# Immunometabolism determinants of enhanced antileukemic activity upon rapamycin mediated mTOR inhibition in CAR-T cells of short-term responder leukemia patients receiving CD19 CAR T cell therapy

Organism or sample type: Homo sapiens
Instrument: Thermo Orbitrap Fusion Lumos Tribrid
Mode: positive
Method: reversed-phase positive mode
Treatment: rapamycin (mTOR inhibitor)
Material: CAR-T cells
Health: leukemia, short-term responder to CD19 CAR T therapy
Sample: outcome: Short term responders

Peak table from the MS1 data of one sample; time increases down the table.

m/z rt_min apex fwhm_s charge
286.2015 15.48 6.9e5 13 -
668.6185 15.48 6.3e5 3 -
532.3119 15.48 6.1e5 5 -
528.4623 15.48 5.7e5 8 -
402.3214 15.48 5.7e5 13 -
419.3525 15.48 5.3e5 5 -
308.2073 15.48 4.2e5 7 -
437.3628 15.49 7.0e5 30 -
478.2649 15.49 6.6e5 23 -
307.1531 15.49 6.0e5 10 -
287.1487 15.49 5.5e5 4 -
405.2661 15.50 7.0e5 17 -
454.3894 15.50 6.0e5 10 -
267.1955 15.50 5.2e5 7 -
485.2361 15.50 5.2e5 6 -
477.3556 15.50 4.9e5 5 -
170.1175 15.50 4.7e5 7 -
276.1445 15.50 4.7e5 5 -
728.4055 15.51 1.3e6 4 -
122.0914 15.51 1.1e6 20 -
536.3429 15.51 7.3e5 15 -
470.2598 15.51 6.1e5 11 -
436.2905 15.51 5.6e5 13 -
700.3740 15.52 1.4e6 4 -
125.0960 15.52 1.2e6 147 -
879.2830 15.52 9.9e5 13 1
256.1544 15.52 9.3e5 121 -
186.9811 15.53 1.8e6 43 -
422.2752 15.53 1.4e6 57 -
151.0866 15.53 1.2e6 68 -
257.1384 15.53 9.0e5 116 -
140.9957 15.53 8.4e5 55 -
372.2380 15.53 6.8e5 12 -
801.5825 15.53 6.4e5 7 -
319.1945 15.53 6.2e5 13 -
365.3048 15.53 6.1e5 10 -
359.2063 15.53 5.4e5 9 -
479.3028 15.53 5.3e5 9 -
191.1431 15.53 5.1e5 4 -
1146.3257 15.53 4.5e5 5 -
248.1702 15.53 4.5e5 7 -
169.1223 15.56 6.8e5 23 -
481.2414 15.56 5.0e5 7 -
182.9852 15.57 1.5e6 87 -
227.1280 15.57 1.4e6 170 -
181.1224 15.57 1.4e6 140 -
255.1591 15.57 1.3e6 116 -
878.2821 15.57 1.3e6 12 -
141.9586 15.57 1.0e6 118 -
283.1905 15.57 7.3e5 51 -
179.1431 15.57 6.9e5 10 -
498.4158 15.57 6.1e5 18 -
540.4985 15.57 5.3e5 8 -
124.0838 15.58 1.3e6 139 -
177.1275 15.58 1.3e6 120 -
111.5219 15.58 1.1e6 32 -
512.4316 15.58 9.2e5 19 -
506.2961 15.58 8.3e5 99 -
292.1758 15.58 7.7e5 56 -
474.3063 15.58 6.2e5 4 -
221.1175 15.58 6.2e5 9 -
315.1802 15.58 6.1e5 12 -
815.2137 15.58 5.7e5 10 -
393.2663 15.58 5.5e5 6 -
297.2063 15.58 4.8e5 10 -
211.1329 15.59 1.5e6 122 -
352.1967 15.59 1.1e6 73 -
512.3066 15.59 6.2e5 6 -
446.2388 15.59 6.1e5 11 -
467.3019 15.59 5.8e5 5 -
504.2811 15.59 5.4e5 5 -
267.1213 15.59 5.0e5 16 -
195.1016 15.60 9.8e5 170 -
113.0167 15.60 7.6e5 18 -
337.2028 15.60 6.9e5 12 -
393.2303 15.60 5.8e5 11 -
349.3104 15.60 5.1e5 6 -
716.5523 15.61 1.3e6 8 -
135.1168 15.61 1.2e6 138 -
178.2869 15.61 1.0e6 6 -
149.0961 15.61 1.0e6 134 -
135.0804 15.61 9.6e5 108 -
528.4260 15.61 6.3e5 10 -
161.0960 15.61 5.9e5 10 -
158.1539 15.61 5.9e5 6 -
402.2851 15.61 5.4e5 6 -
100.0139 15.61 5.2e5 14 -
672.5263 15.62 1.8e6 7 1
122.1012 15.62 1.7e6 12 -
125.0596 15.62 1.3e6 139 -
488.2857 15.62 5.8e5 7 -
111.0440 15.62 5.6e5 16 -
464.2489 15.62 5.4e5 13 -
476.2856 15.62 1.3e6 84 -
450.3064 15.62 9.3e5 62 -
336.2382 15.62 8.3e5 61 -
520.3119 15.62 8.1e5 82 -
192.1019 15.62 7.7e5 38 -
1147.3259 15.62 7.1e5 11 1
453.2476 15.62 6.6e5 12 -
